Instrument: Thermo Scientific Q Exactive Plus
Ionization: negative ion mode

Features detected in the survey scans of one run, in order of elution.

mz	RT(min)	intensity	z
427.2819	13.86	2.0e5	1
410.2530	13.86	1.8e5	1
84.0078	13.86	1.2e5	-
789.1943	13.86	1.2e5	1
449.2640	13.86	1.1e5	1
442.2969	13.87	2.6e5	1
293.2130	13.87	1.4e5	-
249.1501	13.87	1.3e5	-
917.2497	13.87	1.2e5	1
853.2333	13.87	1.1e5	-
560.3600	13.88	3.7e5	1
365.2701	13.88	2.7e5	1
543.3315	13.88	2.5e5	1
582.3422	13.88	1.4e5	-
981.2471	13.88	1.0e5	1
462.1812	13.90	1.9e5	1
446.3281	13.90	1.9e5	-
258.9953	13.90	1.2e5	-
356.1869	13.91	2.2e5	-
416.2815	13.91	1.9e5	-
569.3335	13.91	1.5e5	-
513.2545	13.91	9.4e4	-
101.9338	13.92	2.3e5	-
400.1876	13.92	1.5e5	-
333.2215	13.92	1.4e5	-
97.4387	13.92	1.4e5	-
134.8652	13.92	1.0e5	-
144.9236	13.94	9.4e5	-
231.9320	13.94	6.8e5	-
412.3438	13.94	6.1e5	-
440.1873	13.94	3.5e5	1
525.3075	13.94	3.0e5	-
338.2359	13.94	2.4e5	-
97.4402	13.94	2.0e5	-
507.2735	13.94	1.8e5	-
187.9421	13.94	1.6e5	-
486.1930	13.94	1.4e5	-
527.3049	13.94	1.4e5	-
98.9392	13.94	1.1e5	-
299.8091	13.95	4.6e5	-
